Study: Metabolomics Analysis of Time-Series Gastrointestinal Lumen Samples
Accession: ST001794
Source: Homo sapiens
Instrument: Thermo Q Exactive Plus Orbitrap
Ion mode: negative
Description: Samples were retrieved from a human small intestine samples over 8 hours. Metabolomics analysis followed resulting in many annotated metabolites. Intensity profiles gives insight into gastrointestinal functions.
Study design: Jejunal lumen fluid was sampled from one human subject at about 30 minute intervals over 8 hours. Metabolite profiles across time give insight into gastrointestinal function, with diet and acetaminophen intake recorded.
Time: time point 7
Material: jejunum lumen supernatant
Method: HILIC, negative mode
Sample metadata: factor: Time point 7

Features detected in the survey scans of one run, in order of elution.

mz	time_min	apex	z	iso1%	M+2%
130.061	8.20	1.5e5	-	-	-
385.208	8.20	1.4e5	1	19	-
346.161	8.20	4.0e5	1	17	-
88.039	8.20	4.0e5	-	-	-
235.075	8.20	3.5e5	-	-	-
198.048	8.20	2.0e5	-	-	-
276.101	8.20	8.4e4	-	-	-
75.007	8.21	1.9e5	-	-	-
281.087	8.21	1.3e5	-	-	-
228.062	8.21	1.2e5	-	-	-
117.018	8.21	9.7e4	-	-	-
429.197	8.21	8.1e4	1	17	-
85.028	8.22	6.5e5	1	5	-
259.045	8.22	6.4e5	1	11	-
258.145	8.22	6.1e5	1	12	-
307.066	8.22	5.7e5	1	12	2
116.927	8.22	4.6e5	-	-	-
281.113	8.22	3.9e5	1	14	-
316.150	8.22	3.5e5	1	14	-
341.108	8.22	3.4e5	1	12	-
92.064	8.22	3.4e5	-	-	-
87.007	8.22	3.4e5	-	-	-
305.050	8.22	3.4e5	1	12	-
101.023	8.22	3.3e5	-	-	-
185.092	8.22	3.1e5	1	11	-
133.013	8.22	3.0e5	1	3	-
119.033	8.22	2.8e5	-	-	-
113.023	8.22	2.7e5	-	-	-
205.034	8.22	2.5e5	1	12	-
182.074	8.22	2.4e5	1	15	-
99.007	8.22	2.4e5	-	-	-
172.956	8.22	2.3e5	-	-	-
309.118	8.22	2.3e5	-	-	-
142.997	8.22	2.2e5	-	-	-
111.007	8.22	2.1e5	-	-	-
215.032	8.22	2.0e5	1	9	30
133.049	8.22	1.9e5	-	-	-
278.998	8.22	1.8e5	-	-	-
160.060	8.22	1.7e5	-	-	-
271.090	8.22	1.7e5	-	-	-
233.066	8.22	1.7e5	-	-	-
385.182	8.22	1.6e5	-	-	-
277.992	8.22	1.6e5	-	-	-
360.177	8.22	1.5e5	-	-	-
140.984	8.22	1.5e5	-	-	-
173.092	8.22	1.5e5	-	-	-
187.023	8.22	1.4e5	-	-	-
141.018	8.22	1.4e5	-	-	-
154.997	8.22	1.4e5	-	-	-
245.066	8.22	1.3e5	-	-	-
335.061	8.22	1.3e5	1	16	-
135.028	8.22	1.1e5	-	-	-
274.973	8.22	1.0e5	-	-	-
545.218	8.22	9.8e4	-	-	-
145.013	8.22	9.0e4	-	-	-
311.097	8.23	6.5e5	1	13	3
377.084	8.23	6.0e5	1	13	30
359.193	8.23	4.7e5	1	18	-
274.140	8.23	4.2e5	1	13	-
387.113	8.23	2.5e5	1	13	-
71.012	8.23	2.1e5	-	-	-
189.039	8.23	2.0e5	-	-	-
61.987	8.23	2.0e5	-	-	-
293.087	8.23	1.9e5	1	11	-
263.076	8.23	1.6e5	1	15	-
330.166	8.23	1.6e5	-	-	-
335.074	8.23	1.5e5	1	9	-
232.082	8.23	1.2e5	-	-	-
269.087	8.23	9.8e4	-	-	-
221.066	8.23	9.3e4	-	-	-
395.131	8.23	9.1e4	-	-	-
279.071	8.23	8.6e4	-	-	-
443.187	8.23	8.0e4	-	-	-
347.074	8.24	5.8e5	1	13	30
305.063	8.24	8.7e4	-	-	-
359.118	8.24	3.2e5	1	14	-
349.089	8.25	6.2e5	1	13	33
313.113	8.25	2.3e5	1	14	-
237.087	8.25	9.5e4	-	-	-
226.995	8.26	5.4e5	1	9	33
132.866	8.26	2.7e5	-	-	-
331.043	8.26	2.3e5	1	12	30
267.145	8.26	1.8e5	1	11	-
529.261	8.26	1.5e5	1	26	-
313.032	8.26	9.7e4	-	-	-
262.086	8.26	7.9e4	-	-	-
272.088	8.27	1.3e5	-	-	-
251.076	8.27	9.7e4	-	-	-
373.172	8.28	6.2e5	1	18	-
279.098	8.28	1.7e5	1	16	-
74.270	8.28	8.6e4	-	-	-
242.077	8.29	4.5e5	1	10	-
365.069	8.29	2.5e5	1	12	-
318.166	8.30	4.8e5	1	14	-
331.161	8.30	1.3e5	1	15	-
110.984	8.30	3.1e5	-	-	-
149.044	8.30	2.6e5	-	-	-
129.018	8.31	3.3e5	-	-	-
89.023	8.32	6.3e5	-	-	-
78.957	8.32	4.1e5	-	-	-
134.863	8.32	1.7e5	-	-	-
75.007	8.32	1.5e5	-	-	-
71.012	8.32	1.4e5	-	-	-
304.078	8.32	1.1e5	-	-	-
239.076	8.32	6.4e5	1	8	1
302.072	8.32	1.2e5	-	-	-
131.033	8.32	1.1e5	-	-	-
359.156	8.32	9.7e4	1	18	-
351.069	8.33	1.9e5	1	12	32
113.023	8.33	1.7e5	-	-	-
277.085	8.33	1.5e5	1	13	-
247.045	8.33	2.2e5	1	11	-
87.007	8.33	1.6e5	-	-	-
61.987	8.33	1.3e5	-	-	-
178.971	8.34	1.9e5	-	-	-
115.919	8.34	1.2e5	-	-	-
423.113	8.34	1.1e5	1	18	-
110.984	8.35	6.3e5	-	-	-
78.957	8.35	4.9e5	-	-	-
116.927	8.35	3.4e5	-	-	-
304.150	8.35	2.8e5	1	15	-
235.075	8.35	1.0e5	1	11	-
395.156	8.35	3.0e5	1	19	-
244.129	8.36	3.3e5	1	11	-
316.150	8.36	1.0e5	1	14	-
215.103	8.36	2.5e5	1	11	-
360.177	8.36	9.2e4	-	-	-
78.957	8.38	4.7e5	-	-	-
186.037	8.38	4.1e5	1	7	-
373.172	8.38	2.1e5	1	19	-
159.076	8.38	1.9e5	-	-	-
138.969	8.38	1.6e5	-	-	-
304.033	8.38	1.3e5	-	-	-
258.978	8.39	3.5e5	-	-	-
259.090	8.39	2.9e5	1	9	-
74.023	8.39	2.4e5	-	-	-
267.145	8.39	1.7e5	1	15	-
176.008	8.39	1.1e5	-	-	-
252.025	8.39	1.0e5	-	-	-
430.155	8.39	7.9e4	-	-	-
264.122	8.40	3.0e5	1	9	-
346.161	8.40	1.5e5	1	18	-
300.129	8.40	1.5e5	1	13	-
171.076	8.40	1.4e5	-	-	-
75.007	8.40	1.4e5	-	-	-
129.018	8.41	3.8e5	-	-	-
122.075	8.41	2.1e5	-	-	-
264.010	8.41	1.9e5	1	12	-
242.114	8.41	1.6e5	-	-	-
460.166	8.41	1.1e5	1	20	-
111.007	8.41	1.1e5	-	-	-
308.124	8.41	9.7e4	-	-	-
269.153	8.41	9.7e4	-	-	-
402.198	8.41	9.6e4	-	-	-
157.930	8.41	9.4e4	-	-	-
185.946	8.41	8.8e4	-	-	-
232.930	8.41	5.4e5	1	20	-
267.098	8.41	2.8e5	1	14	-
100.932	8.41	2.6e5	-	-	-
191.068	8.41	2.4e5	-	-	-
188.940	8.41	1.6e5	-	-	-
345.177	8.41	1.4e5	1	15	-
233.929	8.41	1.4e5	-	-	-
75.029	8.41	1.2e5	-	-	-
143.950	8.41	1.2e5	-	-	-
182.056	8.41	1.1e5	-	-	-
265.056	8.41	9.3e4	-	-	-
87.007	8.42	1.5e5	-	-	-
305.063	8.42	8.0e4	-	-	-
133.013	8.43	2.7e5	1	6	-
286.140	8.43	8.0e4	-	-	-
351.092	8.44	1.9e5	-	-	-
331.161	8.44	4.9e5	1	15	-
100.932	8.44	2.7e5	-	-	-
388.171	8.44	2.2e5	1	18	-
219.050	8.45	2.8e5	1	8	-
89.023	8.46	4.7e5	-	-	-
309.108	8.46	2.5e5	1	15	-
321.082	8.47	5.2e5	1	13	3
300.083	8.47	3.8e5	1	12	-
274.140	8.47	2.1e5	1	12	-
302.135	8.47	1.3e5	-	-	-
295.093	8.47	1.1e5	1	15	-
294.109	8.47	1.0e5	1	15	-
304.150	8.49	4.2e5	1	12	-
547.234	8.49	1.1e5	1	24	-
535.150	8.50	1.6e5	1	22	-
457.116	8.50	1.4e5	1	15	-
406.119	8.50	1.1e5	1	21	-
318.166	8.51	1.2e5	1	17	-
359.118	8.51	4.6e5	1	13	3
229.936	8.51	2.8e5	-	-	-
316.150	8.51	1.3e5	1	14	-
346.161	8.51	1.2e5	-	-	-
376.108	8.51	9.0e4	1	17	37
505.140	8.51	8.2e4	1	20	-
332.145	8.52	1.8e5	1	11	-
171.076	8.53	2.1e5	1	8	-
365.145	8.53	1.1e5	1	21	-
345.177	8.53	1.0e5	1	17	-
112.984	8.54	6.6e5	-	-	-
207.050	8.54	2.9e5	1	9	-
281.087	8.54	1.3e5	1	12	-
175.023	8.54	9.0e4	-	-	-
229.046	8.54	4.1e5	1	9	-
287.135	8.54	1.2e5	1	16	-
267.098	8.55	1.6e5	1	14	-
201.050	8.55	1.5e5	-	-	-
244.129	8.55	2.3e5	1	11	-
455.101	8.56	2.5e5	1	14	-
533.134	8.56	1.9e5	1	21	-
404.103	8.56	1.2e5	1	15	-
409.095	8.56	7.9e4	-	-	-
116.927	8.57	2.0e5	-	-	-
65.013	8.57	1.3e5	-	-	-
360.177	8.57	8.6e4	-	-	-
260.124	8.58	1.6e5	1	12	-
336.119	8.58	1.3e5	-	-	-
213.086	8.58	8.5e4	-	-	-
231.098	8.58	3.5e5	1	10	-
301.103	8.58	1.8e5	1	14	-
331.161	8.58	1.7e5	1	13	-
343.161	8.58	1.3e5	1	14	-
243.098	8.59	4.8e5	1	10	-
290.087	8.59	2.8e5	-	-	-
275.053	8.59	8.1e4	-	-	-
116.927	8.60	2.5e5	-	-	-
225.060	8.61	6.1e5	1	7	-
215.032	8.61	4.1e5	1	8	32
189.087	8.61	3.6e5	1	8	-
360.140	8.61	3.3e5	1	16	-
295.102	8.61	1.5e5	-	-	-
402.198	8.61	1.0e5	1	11	-
403.182	8.61	9.9e4	1	15	-
349.090	8.62	4.8e5	1	11	32
313.113	8.62	3.0e5	1	13	-
304.150	8.62	2.8e5	1	12	-
359.118	8.62	1.6e5	-	-	-
359.156	8.62	1.0e5	1	13	-
61.987	8.63	1.1e5	-	-	-
89.023	8.63	4.5e5	-	-	-
286.067	8.63	8.2e4	-	-	-
335.074	8.64	9.7e4	1	13	-
133.013	8.65	1.8e5	-	-	-
379.100	8.65	3.0e5	1	14	33
343.123	8.65	1.8e5	1	12	-
391.100	8.65	1.4e5	1	17	-
586.272	8.65	1.3e5	1	31	-
115.919	8.66	1.2e5	-	-	-
112.984	8.66	6.6e5	-	-	-
89.023	8.66	4.5e5	-	-	-
87.007	8.66	1.2e5	-	-	-
129.018	8.67	2.7e5	-	-	-
388.171	8.67	2.4e5	1	16	-
100.932	8.67	2.3e5	-	-	-
101.023	8.67	1.6e5	-	-	-
237.061	8.67	1.0e5	-	-	-
332.145	8.67	1.8e5	-	-	-
113.023	8.67	1.3e5	-	-	-
373.172	8.67	9.1e4	1	15	-
203.102	8.67	8.9e4	1	10	-
616.293	8.67	8.9e4	1	26	-
112.984	8.68	6.2e5	-	-	-
133.013	8.68	2.4e5	-	-	-
105.018	8.68	1.2e5	-	-	-
164.037	8.69	4.4e5	-	-	-
229.082	8.69	1.2e5	-	-	-
172.087	8.69	1.0e5	-	-	-
359.156	8.69	1.0e5	1	18	-
346.161	8.69	9.1e4	1	14	-
230.114	8.70	6.5e5	1	10	-
365.134	8.70	3.6e5	1	20	-
129.018	8.70	2.6e5	-	-	-
213.048	8.70	2.5e5	-	-	-
149.085	8.71	4.0e5	-	-	-
242.079	8.71	2.4e5	1	9	-
258.072	8.71	8.9e4	-	-	-
290.087	8.71	5.0e5	1	12	-
127.050	8.71	4.4e5	1	7	-
313.112	8.71	2.7e5	1	10	-
148.060	8.71	2.5e5	-	-	-
402.163	8.71	1.7e5	1	14	-
285.989	8.71	1.2e5	1	18	-
331.994	8.71	1.1e5	1	15	-
407.195	8.71	1.1e5	-	-	-
355.087	8.71	9.5e4	-	-	-
146.058	8.71	8.5e4	-	-	-
128.034	8.72	1.8e5	-	-	-
131.075	8.72	1.7e5	-	-	-
245.033	8.72	1.1e5	-	-	-
149.085	8.73	5.9e5	-	-	-
318.143	8.73	3.2e5	1	12	-
388.183	8.73	1.3e5	1	19	-
318.130	8.73	1.0e5	-	-	-
132.081	8.73	8.2e4	-	-	-
201.087	8.73	6.7e5	1	8	-
89.023	8.73	4.1e5	-	-	-
75.007	8.73	1.7e5	-	-	-
492.208	8.73	1.5e5	1	21	-
87.007	8.73	1.3e5	-	-	-
323.175	8.73	1.3e5	-	-	-
146.044	8.73	1.1e5	-	-	-
148.060	8.74	4.6e5	1	7	10
450.165	8.74	1.6e5	1	18	-
112.984	8.74	4.6e5	-	-	-
218.079	8.74	2.1e5	1	7	-
111.007	8.76	2.2e5	-	-	-
116.927	8.76	2.0e5	-	-	-
299.098	8.76	2.0e5	1	15	-
294.109	8.76	1.8e5	1	13	-
403.182	8.76	1.3e5	1	17	-
335.074	8.76	8.0e4	-	-	-
129.018	8.77	2.8e5	-	-	-
228.098	8.77	2.1e5	1	10	-
317.146	8.77	8.3e4	-	-	-
487.177	8.77	2.2e5	1	21	-
243.098	8.77	1.1e5	1	17	-
344.145	8.77	9.6e4	-	-	-
275.104	8.77	9.3e4	-	-	-
133.013	8.78	4.1e5	-	-	-
365.084	8.78	2.0e5	1	15	23
105.018	8.78	1.9e5	-	-	-
175.040	8.78	1.9e5	-	-	-
242.114	8.78	1.3e5	-	-	-
172.021	8.78	1.1e5	-	-	-
89.023	8.79	4.8e5	1	5	-
161.044	8.79	4.3e5	-	-	-
247.981	8.79	3.7e5	-	-	-
234.078	8.79	3.1e5	1	9	-
244.962	8.79	2.4e5	-	-	-
100.932	8.79	2.2e5	-	-	-
75.029	8.79	2.1e5	-	-	-
237.096	8.79	2.1e5	-	-	-
329.108	8.79	2.0e5	1	15	-
106.046	8.79	1.7e5	-	-	-
74.023	8.79	1.5e5	-	-	-
302.135	8.79	1.1e5	-	-	-
231.059	8.79	1.0e5	-	-	-
259.045	8.79	8.7e4	-	-	-
446.150	8.80	5.9e5	1	16	-
253.130	8.80	2.1e5	1	9	-
304.150	8.80	1.9e5	-	-	-
260.124	8.80	1.8e5	1	11	-
489.193	8.80	9.5e4	1	27	-
451.185	8.81	6.1e5	1	19	4
448.166	8.81	4.1e5	-	-	-
111.007	8.81	3.3e5	-	-	-
533.134	8.81	2.7e5	1	18	16
531.203	8.81	2.5e5	1	19	-
404.103	8.81	1.9e5	1	18	-
535.150	8.81	1.8e5	1	15	-
533.219	8.81	1.5e5	1	24	-
373.172	8.81	1.3e5	1	16	-
392.113	8.81	9.3e4	1	19	-
256.129	8.81	9.0e4	-	-	-
387.113	8.82	5.2e5	1	14	-
101.023	8.82	2.6e5	1	6	-
346.161	8.82	1.5e5	1	16	-
221.066	8.82	1.2e5	1	11	-
254.981	8.82	1.1e5	-	-	-
406.119	8.82	1.1e5	1	18	-
407.156	8.82	9.1e4	-	-	-
131.045	8.82	1.7e5	-	-	-
101.023	8.82	2.5e5	1	6	-
286.188	8.82	1.3e5	1	18	-
269.087	8.82	9.5e4	-	-	-
290.135	8.83	1.7e5	1	11	-
409.095	8.83	9.6e4	-	-	-
331.161	8.83	9.5e4	1	15	-
359.156	8.84	1.0e5	1	12	-
473.161	8.85	2.8e5	1	20	-
101.023	8.85	2.0e5	-	-	-
475.177	8.85	1.3e5	-	-	-
199.032	8.85	1.2e5	-	-	-
476.180	8.85	1.2e5	-	-	-
273.120	8.85	1.1e5	-	-	-
271.973	8.85	8.0e4	-	-	-
111.007	8.86	6.1e5	1	7	-
133.013	8.86	4.4e5	-	-	-
113.034	8.86	2.4e5	-	-	-
228.062	8.86	1.9e5	-	-	-
128.034	8.86	1.3e5	-	-	-
114.018	8.86	1.1e5	-	-	-
288.119	8.87	3.5e5	1	11	-
130.046	8.87	2.1e5	1	10	48
133.065	8.87	1.7e5	1	10	25
196.975	8.87	1.1e5	-	-	-
491.180	8.88	6.0e5	1	25	-
493.194	8.88	5.4e5	1	22	-
488.161	8.88	2.9e5	1	21	-
289.992	8.88	1.8e5	-	-	-
495.209	8.88	1.7e5	1	23	-
258.181	8.88	1.3e5	-	-	-
292.004	8.88	9.7e4	-	-	-
148.057	8.88	5.8e5	1	15	8
105.073	8.88	5.5e5	1	5	-
131.052	8.88	3.9e5	1	7	-
102.054	8.88	3.7e5	-	-	-
216.098	8.88	3.4e5	1	9	-
107.086	8.88	2.6e5	-	-	-
